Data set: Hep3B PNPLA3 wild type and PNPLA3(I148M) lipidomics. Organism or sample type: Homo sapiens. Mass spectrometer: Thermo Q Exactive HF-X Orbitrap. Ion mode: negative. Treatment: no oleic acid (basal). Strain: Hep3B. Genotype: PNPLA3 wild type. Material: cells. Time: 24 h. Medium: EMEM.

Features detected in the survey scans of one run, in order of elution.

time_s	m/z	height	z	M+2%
1093	1441.915	3.8e4	1	-
1095	248.948	3.8e4	-	-
1097	1496.963	3.8e4	-	-
1098	1417.914	2.5e5	1	-
1098	1485.902	8.7e4	1	38
1098	1553.889	6.2e4	1	-
1098	248.885	3.6e4	-	-
1099	721.586	4.4e4	-	-
1099	619.479	3.6e4	-	-
1100	697.463	1.1e5	2	-
1100	698.623	6.6e4	-	-
1100	1467.929	5.4e4	1	-
1100	692.657	3.9e4	-	-
1100	662.647	3.7e4	-	-
1100	822.630	3.7e4	-	-
1101	1445.946	3.0e5	1	-
1101	700.622	3.7e4	-	-
1102	696.651	2.1e5	1	-
1102	764.640	1.1e5	1	-
1102	587.471	3.5e4	-	-
1104	1357.916	4.4e4	1	53
1104	1647.893	3.9e4	1	-
1105	1443.930	2.6e5	1	-
1105	710.471	1.0e5	2	-
1105	1511.917	9.3e4	1	65
1106	1013.779	8.2e4	1	24
1106	706.673	5.0e4	-	-
1107	1471.961	2.6e5	1	-
1107	887.722	2.2e5	-	-
1107	1039.795	8.3e4	1	34
1107	1579.904	5.7e4	1	46
1107	1493.944	4.7e4	-	-
1107	816.608	3.8e4	-	-
1108	1383.932	1.4e5	1	46
1108	248.890	4.4e4	-	-
1110	888.725	1.4e5	1	-
1110	818.724	4.2e4	1	-
1111	820.739	5.7e4	1	-
1111	955.709	4.3e4	-	-
1112	1469.945	1.8e5	1	-
1112	538.529	9.9e4	1	-
1112	249.033	4.8e4	-	-
1112	1605.918	3.9e4	1	-
1112	615.502	3.5e4	-	-
1113	1537.932	6.2e4	1	64
1113	723.478	5.9e4	2	-
1113	1431.930	3.5e4	-	-
1114	1409.949	2.4e5	1	42
1115	748.645	2.9e5	1	11
1115	1432.933	5.6e4	1	-
1115	248.945	4.8e4	-	-
1115	398.372	3.7e4	-	-
1116	1345.916	9.7e4	1	37
1116	848.675	5.3e4	1	-
1116	582.531	5.1e4	-	-
1117	230.931	9.1e4	-	-
1117	830.593	3.7e4	-	-
1118	916.702	9.7e4	1	-
1118	214.442	6.3e4	-	-
1118	685.465	4.1e4	-	-
1119	737.580	1.0e5	-	-
1119	1497.975	9.3e4	1	-
1119	715.613	8.2e4	-	-
1119	1496.963	5.8e4	-	-
1119	741.569	4.4e4	-	-
1119	1044.856	3.5e4	-	-
1119	1393.914	1.0e5	1	-
1119	739.658	7.6e4	-	-
1119	676.661	5.7e4	-	-
1119	595.567	4.8e4	-	-
1119	743.633	3.9e4	-	-
1120	537.525	2.5e5	-	-
1120	712.638	1.4e5	-	-
1120	836.644	3.9e4	-	-
1120	1462.905	3.7e4	-	-
1121	1435.966	1.9e5	1	39
1121	890.686	1.2e5	1	20
1121	294.982	3.5e4	-	-
1122	698.471	1.2e5	2	-
1122	1481.900	3.6e4	-	-
1123	1555.904	7.6e4	1	61
1123	1438.976	3.7e4	-	-
1123	1011.814	3.4e4	-	-
1124	1487.917	1.1e5	1	52
1124	764.608	3.7e4	-	-
1125	706.673	4.0e4	-	-
1125	553.502	3.6e4	-	-
1126	329.233	5.1e4	-	-
1126	1559.931	4.4e4	-	-
1126	311.223	3.6e4	-	-
1127	1513.934	1.8e5	1	38
1127	1507.915	5.8e4	1	58
1127	1530.915	4.4e4	-	-
1127	1007.897	4.1e4	-	-
1127	1575.901	3.5e4	-	-
1128	711.479	1.8e5	2	-
1128	1499.989	6.9e4	1	-
1128	1495.960	6.9e4	-	-
1128	808.740	4.6e4	-	-
1128	290.866	3.5e4	-	-
